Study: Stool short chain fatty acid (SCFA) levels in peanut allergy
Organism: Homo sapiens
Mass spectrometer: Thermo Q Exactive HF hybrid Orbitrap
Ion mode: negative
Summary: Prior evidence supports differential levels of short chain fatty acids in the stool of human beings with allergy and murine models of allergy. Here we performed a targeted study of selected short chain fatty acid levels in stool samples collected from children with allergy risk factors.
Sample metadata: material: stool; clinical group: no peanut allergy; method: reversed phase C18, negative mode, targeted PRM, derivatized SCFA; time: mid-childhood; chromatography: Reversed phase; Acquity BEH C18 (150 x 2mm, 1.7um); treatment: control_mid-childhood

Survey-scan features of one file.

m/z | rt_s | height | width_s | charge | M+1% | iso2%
409.0773 | 359 | 1.2e4 | 3 | - | - | -
221.9028 | 359 | 9.9e3 | 63 | - | - | -
241.8922 | 359 | 8.3e3 | 50 | - | - | -
489.8719 | 359 | 6.3e3 | 16 | - | - | -
207.9759 | 359 | 6.2e3 | 11 | - | - | -
171.9404 | 359 | 5.8e3 | 5 | - | - | -
153.9811 | 359 | 5.3e3 | 4 | - | - | -
200.9975 | 359 | 2.3e4 | 5 | - | - | -
239.0150 | 359 | 1.0e4 | 37 | - | - | -
350.8589 | 359 | 7.7e3 | 20 | - | - | -
234.9343 | 359 | 7.4e3 | 8 | - | - | -
354.0698 | 359 | 6.6e3 | 2 | - | - | -
187.8732 | 359 | 5.4e3 | 10 | - | - | -
170.8703 | 359 | 8.9e3 | 36 | - | - | -
192.9324 | 359 | 5.3e3 | 10 | - | - | -
163.8968 | 359 | 5.1e3 | 2 | - | - | -
180.8129 | 360 | 1.1e4 | 13 | - | - | -
416.2425 | 360 | 7.5e3 | 3 | - | - | -
172.8674 | 360 | 5.7e3 | 18 | - | - | -
193.9318 | 360 | 5.7e3 | 52 | - | - | -
356.1219 | 360 | 1.1e4 | 3 | - | - | -
232.9981 | 360 | 9.0e3 | 29 | - | - | -
308.0894 | 360 | 6.5e3 | 3 | - | - | -
290.9494 | 360 | 5.6e3 | 22 | - | - | -
293.1261 | 361 | 2.1e4 | 3 | - | - | -
399.9205 | 361 | 1.8e4 | 68 | - | - | -
330.0950 | 361 | 1.4e4 | 4 | - | - | -
199.8992 | 361 | 1.0e4 | 2 | - | - | -
243.0107 | 361 | 6.9e3 | 12 | - | - | -
411.8555 | 361 | 5.7e3 | 21 | - | - | -
226.9003 | 361 | 5.1e3 | 2 | - | - | -
249.9051 | 361 | 6.9e3 | 25 | - | - | -
363.8894 | 361 | 5.7e3 | 2 | - | - | -
320.0660 | 361 | 2.0e4 | 4 | - | - | -
400.9100 | 361 | 7.6e3 | 38 | - | - | -
164.8949 | 361 | 5.8e3 | 12 | - | - | -
303.9325 | 361 | 5.8e3 | 10 | - | - | -
329.1028 | 361 | 5.6e3 | 3 | - | - | -
339.9088 | 362 | 1.1e4 | 3 | - | - | -
398.0825 | 362 | 9.7e3 | 4 | - | - | -
348.8598 | 362 | 5.5e3 | 9 | - | - | -
191.9314 | 362 | 1.3e4 | 66 | - | - | -
429.8603 | 362 | 1.0e4 | 45 | - | - | -
360.1321 | 362 | 5.7e3 | 2 | - | - | -
347.0851 | 362 | 1.2e4 | 3 | - | - | -
322.0631 | 362 | 6.3e3 | 4 | - | - | -
261.8928 | 362 | 5.8e3 | 2 | - | - | -
355.8559 | 362 | 6.1e3 | 15 | - | - | -
288.9150 | 362 | 5.3e3 | 5 | - | - | -
357.0849 | 363 | 1.1e4 | 4 | - | - | -
285.0927 | 363 | 9.3e3 | 4 | - | - | -
323.9009 | 363 | 6.4e3 | 25 | - | - | -
222.9195 | 363 | 5.6e3 | 2 | - | - | -
177.9517 | 363 | 5.1e3 | 10 | - | - | -
174.9965 | 363 | 2.4e4 | 13 | - | - | -
255.9511 | 363 | 1.5e4 | 63 | - | - | -
235.9903 | 363 | 1.2e4 | 12 | - | - | -
181.0158 | 363 | 1.2e4 | 13 | - | - | -
199.8989 | 363 | 1.1e4 | 2 | - | - | -
184.9183 | 363 | 9.9e3 | 42 | - | - | -
255.9221 | 363 | 8.3e3 | 63 | - | - | -
396.8825 | 363 | 7.6e3 | 34 | - | - | -
186.9336 | 363 | 6.2e3 | 10 | - | - | -
334.8811 | 363 | 5.8e3 | 14 | - | - | -
294.9154 | 363 | 5.7e3 | 11 | - | - | -
182.9212 | 363 | 2.3e4 | 13 | - | - | -
315.8643 | 363 | 7.0e3 | 33 | - | - | -
173.1179 | 363 | 5.4e3 | 2 | - | - | -
406.1378 | 363 | 5.1e3 | 2 | - | - | -
336.1684 | 364 | 1.6e4 | 3 | - | - | -
178.9936 | 364 | 6.1e3 | 31 | - | - | -
265.1311 | 364 | 2.3e4 | 3 | - | - | -
166.9261 | 364 | 2.0e4 | 37 | - | - | -
247.0825 | 364 | 9.5e3 | 3 | - | - | -
489.8302 | 364 | 7.4e3 | 34 | - | - | -
192.9324 | 364 | 6.1e3 | 3 | - | - | -
194.9664 | 364 | 5.7e3 | 12 | - | - | -
300.9196 | 364 | 5.6e3 | 13 | - | - | -
305.0741 | 364 | 6.9e3 | 3 | - | - | -
166.0139 | 364 | 6.6e3 | 10 | - | - | -
226.9003 | 364 | 6.1e3 | 9 | - | - | -
276.9225 | 364 | 5.9e3 | 12 | - | - | -
216.9371 | 365 | 5.5e3 | 11 | - | - | -
493.2692 | 365 | 9.5e3 | 3 | - | - | -
224.8829 | 365 | 5.5e3 | 11 | - | - | -
197.9228 | 365 | 9.3e3 | 34 | - | - | -
171.0194 | 365 | 7.6e3 | 13 | - | - | -
240.9943 | 365 | 6.2e3 | 3 | - | - | -
191.1074 | 365 | 5.4e3 | 9 | - | - | -
157.0499 | 366 | 1.2e4 | 8 | - | - | -
382.9121 | 366 | 5.6e3 | 10 | - | - | -
265.8903 | 366 | 1.7e4 | 66 | - | - | -
153.9960 | 366 | 1.2e4 | 4 | - | - | -
316.9066 | 366 | 9.5e3 | 22 | - | - | -
256.9374 | 366 | 6.4e3 | 11 | - | - | -
392.8470 | 366 | 5.4e3 | 15 | - | - | -
269.9066 | 366 | 9.3e3 | 24 | - | - | -
277.0946 | 366 | 9.2e3 | 5 | - | - | -
183.9127 | 366 | 6.2e3 | 4 | - | - | -
420.8604 | 366 | 6.0e3 | 7 | - | - | -
